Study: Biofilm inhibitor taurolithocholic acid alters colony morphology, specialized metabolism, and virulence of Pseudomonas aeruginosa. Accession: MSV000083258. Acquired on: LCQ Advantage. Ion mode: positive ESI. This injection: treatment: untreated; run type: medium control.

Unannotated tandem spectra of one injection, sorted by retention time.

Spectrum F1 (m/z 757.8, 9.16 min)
# M/Z	Abundance
238.3	2.3
266.8	9.8
280.9	18.2
282.5	10.4
297.7	15.2
298.5	100.0
325.0	1.9
342.6	3.2
354.8	9.4
358.4	32.7
414.7	7.7
428.8	50.7
444.8	2.7
502.0	5.0
502.7	80.8
738.7	2.2
740.7	1.8
758.0	5.5

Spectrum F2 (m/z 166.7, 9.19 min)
# M/Z	Abundance
87.3	3.4
92.8	4.4
105.0	2.1
119.8	20.5
120.7	9.9
134.6	19.7
138.7	3.7
145.0	1.1
148.7	57.5
149.6	4.0
151.4	2.8
152.4	21.8
164.8	3.0
166.8	100.0

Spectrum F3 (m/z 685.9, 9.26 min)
# M/Z	Abundance
297.4	2.2
341.8	2.2
354.8	10.2
355.9	8.5
356.9	5.8
358.4	16.9
359.4	9.3
360.5	16.6
428.0	3.0
428.8	70.6
429.8	100.0
430.8	62.0
445.9	6.3
446.8	1.9
460.7	1.9
667.7	4.6
685.8	16.4

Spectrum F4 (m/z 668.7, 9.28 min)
# M/Z	Abundance
440.0	62.7
487.0	12.5
524.0	27.2
538.6	38.2
554.6	17.9
572.2	52.9
599.1	62.6
600.9	15.3
605.0	32.4
622.3	60.7
625.0	27.8
644.9	37.4
651.1	22.4
655.0	57.9
668.8	100.0

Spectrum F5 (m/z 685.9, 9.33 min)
# M/Z	Abundance
284.7	3.9
295.0	2.1
298.7	1.8
354.9	6.5
355.9	10.5
356.8	4.3
358.4	19.6
359.4	16.5
360.4	12.2
370.8	2.4
428.8	55.5
429.8	100.0
430.8	45.8
445.6	5.5
651.6	3.3
667.5	3.4
668.5	2.8
685.8	6.7

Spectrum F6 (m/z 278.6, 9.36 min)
# M/Z	Abundance
142.6	7.6
148.8	43.3
166.6	52.4
168.4	14.3
174.7	5.6
182.7	5.9
203.2	9.5
204.4	100.0
209.8	7.9
234.8	13.7
242.8	7.2
245.6	6.5
259.1	9.1
259.7	33.7
260.7	31.9
261.7	9.3
264.5	10.0
279.0	32.8

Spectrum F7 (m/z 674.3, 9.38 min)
# M/Z	Abundance
301.0	8.1
504.7	10.0
562.9	11.3
564.5	9.1
576.1	100.0
584.3	14.9
587.1	10.4
595.1	18.3
611.9	10.2
626.4	4.9
629.7	21.6
644.0	19.1
656.8	25.0
674.0	99.2

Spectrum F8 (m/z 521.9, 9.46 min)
# M/Z	Abundance
221.6	1.1
283.5	2.0
297.6	4.0
299.2	1.0
333.6	7.0
350.5	2.0
351.4	5.1
364.8	1.1
377.5	1.7
381.6	1.6
394.6	1.2
395.5	50.2
409.6	100.0
467.1	1.2
521.8	13.1

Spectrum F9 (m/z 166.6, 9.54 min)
# M/Z	Abundance
59.7	2.8
72.3	8.0
104.8	7.4
106.8	5.3
119.9	1.5
120.9	4.4
124.9	2.2
130.7	2.5
133.3	2.6
134.7	16.1
138.7	7.7
147.4	3.8
148.6	60.1
149.8	3.3
152.6	11.9
163.0	7.8
166.9	100.0

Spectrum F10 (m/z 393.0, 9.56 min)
# M/Z	Abundance
112.6	6.4
114.1	2.6
148.9	100.0
149.9	47.4
150.8	11.4
163.1	3.2
166.6	29.4
167.6	39.3
168.5	2.8
198.7	2.9
238.2	4.5
259.7	11.1
260.5	46.0
261.4	42.5
275.3	5.4
278.7	46.5
279.7	95.1
280.7	14.7

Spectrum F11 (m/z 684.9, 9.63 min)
# M/Z	Abundance
224.9	1.7
285.6	2.8
297.8	1.6
298.5	2.6
354.7	13.2
355.8	6.9
357.3	1.7
358.5	19.3
359.5	9.1
428.7	100.0
429.8	39.4
460.6	1.5
650.7	1.8
666.6	2.7
683.2	5.2
684.9	4.9

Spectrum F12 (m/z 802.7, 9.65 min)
# M/Z	Abundance
279.8	74.4
428.0	68.3
472.1	29.9
517.1	47.4
518.5	29.6
587.8	47.7
596.1	27.1
674.6	75.6
689.7	41.7
701.7	32.2
705.2	13.6
715.0	24.6
740.1	46.1
770.9	58.2
774.0	43.6
781.5	100.0
784.9	95.4
802.8	22.0

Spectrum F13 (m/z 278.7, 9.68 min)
# M/Z	Abundance
148.9	89.0
158.9	20.7
165.4	11.8
166.6	88.4
180.8	12.1
203.5	11.6
204.7	100.0
206.2	14.5
214.3	28.4
218.7	19.4
231.4	10.0
242.4	69.6
250.2	9.8
251.0	20.4
260.1	20.6
260.8	18.0
263.5	39.8
278.8	37.7

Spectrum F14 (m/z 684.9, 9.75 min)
# M/Z	Abundance
267.0	1.5
284.7	2.9
298.2	4.1
354.8	11.5
355.8	6.8
358.5	21.1
359.3	9.9
428.8	100.0
429.8	52.8
444.8	4.0
446.7	2.2
454.8	1.8
572.7	2.0
666.5	6.7
677.4	2.1
683.0	5.5
684.8	7.1

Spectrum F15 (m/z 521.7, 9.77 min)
# M/Z	Abundance
221.7	4.8
263.6	1.5
283.5	1.9
297.5	6.5
300.6	3.2
333.6	7.2
349.6	2.4
350.9	9.5
351.5	10.9
381.4	1.9
394.6	1.6
395.5	55.6
408.5	1.6
409.6	100.0
444.8	1.2
490.5	1.8
503.1	1.2
521.9	5.9

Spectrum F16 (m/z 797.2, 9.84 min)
# M/Z	Abundance
442.9	18.4
722.2	16.3
735.7	28.3
740.4	24.8
754.3	23.6
757.2	14.6
758.5	6.3
783.1	79.6
787.5	18.9
792.0	10.9
797.2	100.0

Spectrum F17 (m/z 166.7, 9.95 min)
# M/Z	Abundance
78.6	2.5
84.0	3.2
92.9	3.7
104.7	2.8
106.6	2.8
110.6	1.9
119.8	3.2
120.8	2.1
122.7	6.4
130.5	4.1
134.0	1.3
134.7	9.7
138.7	9.7
148.8	75.3
149.6	3.5
152.4	11.3
165.1	9.2
166.8	100.0

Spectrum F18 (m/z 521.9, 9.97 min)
# M/Z	Abundance
239.5	2.1
283.4	1.4
287.8	1.1
297.5	5.3
333.6	7.8
350.2	1.6
351.2	9.3
365.3	4.0
381.5	1.2
394.6	1.7
395.5	50.4
409.0	3.2
409.6	100.0
521.8	15.4

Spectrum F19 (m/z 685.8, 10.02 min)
# M/Z	Abundance
284.6	10.7
354.8	14.9
355.8	11.9
356.7	6.2
358.1	23.2
359.2	17.3
360.4	20.8
372.1	4.6
386.7	5.9
428.8	90.1
429.8	100.0
430.8	64.9
445.9	7.9
446.8	6.5
651.5	5.3
667.7	11.9
685.9	7.6

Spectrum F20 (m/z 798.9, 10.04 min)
# M/Z	Abundance
450.5	12.3
538.2	12.5
551.2	30.6
589.6	17.7
591.0	100.0
654.8	41.2
664.5	42.1
686.7	37.7
708.7	44.5
710.8	8.9
716.9	27.6
723.2	48.6
739.0	12.8
748.6	74.7
753.0	12.6
754.9	24.4
762.9	88.1
772.2	30.7

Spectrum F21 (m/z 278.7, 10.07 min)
# M/Z	Abundance
109.0	3.1
148.7	10.5
166.4	28.0
180.3	4.2
192.7	2.2
199.6	2.9
203.6	13.8
204.5	100.0
221.0	7.2
232.9	4.4
236.7	2.5
242.5	7.7
245.3	2.7
249.6	2.6
259.7	2.1
260.7	11.0
263.4	11.2
278.7	19.5

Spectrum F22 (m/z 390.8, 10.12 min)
# M/Z	Abundance
112.4	6.4
120.9	1.1
148.9	100.0
166.6	57.3
258.8	1.5
260.4	20.8
277.3	2.7
278.0	4.5
278.7	74.9

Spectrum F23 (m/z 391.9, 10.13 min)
# M/Z	Abundance
111.9	1.1
112.6	6.4
148.9	64.1
149.8	1.5
166.7	19.1
257.2	1.1
258.7	2.7
259.5	3.2
260.3	62.7
261.5	2.1
277.5	2.1
278.6	100.0
279.7	4.1
359.0	1.7
390.1	1.6

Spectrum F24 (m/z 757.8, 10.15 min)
# M/Z	Abundance
248.8	3.6
266.7	15.4
268.9	2.6
280.7	7.6
282.4	9.4
294.9	5.0
297.9	22.7
298.6	100.0
340.9	2.8
344.2	7.0
354.6	2.7
358.2	26.0
358.9	3.2
414.8	6.9
428.7	54.8
444.4	3.8
502.7	63.7
758.1	3.7

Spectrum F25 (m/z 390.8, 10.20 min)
# M/Z	Abundance
111.0	1.9
112.7	3.2
148.9	100.0
163.0	2.2
166.6	51.4
257.8	1.1
259.2	3.2
260.4	23.2
277.8	2.0
278.6	97.5
348.6	1.7

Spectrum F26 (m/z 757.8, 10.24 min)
# M/Z	Abundance
266.9	7.9
280.7	3.5
282.4	7.4
296.7	4.3
297.8	9.9
298.4	100.0
343.9	3.5
344.6	2.9
354.6	13.3
357.9	5.1
358.5	13.5
371.7	3.1
372.4	5.3
414.8	8.9
428.8	35.9
502.1	7.0
502.8	55.2
748.3	3.2

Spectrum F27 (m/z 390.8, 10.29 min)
# M/Z	Abundance
112.6	3.5
148.9	100.0
165.3	1.8
166.6	54.7
180.8	1.9
259.4	1.2
260.4	25.6
277.9	5.5
278.7	89.7

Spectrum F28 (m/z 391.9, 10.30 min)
# M/Z	Abundance
112.6	4.6
148.9	76.3
149.8	1.6
166.6	24.1
167.6	2.8
256.2	2.0
257.6	1.5
258.8	2.9
259.8	14.7
260.5	39.8
277.2	2.1
277.8	3.2
278.6	100.0
279.6	3.2

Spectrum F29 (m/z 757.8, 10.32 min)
# M/Z	Abundance
266.6	4.8
281.0	6.7
282.3	3.4
284.4	3.5
296.2	3.5
298.4	100.0
312.5	2.9
344.6	3.6
354.3	2.8
354.9	5.7
357.9	20.5
358.6	11.4
414.7	8.9
428.7	33.4
444.8	3.8
502.7	61.1
740.2	2.8
757.9	5.5

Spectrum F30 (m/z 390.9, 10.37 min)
# M/Z	Abundance
112.5	6.2
148.9	100.0
166.6	56.3
257.5	1.2
258.9	1.5
259.8	4.4
260.4	21.9
277.4	1.6
278.6	96.6
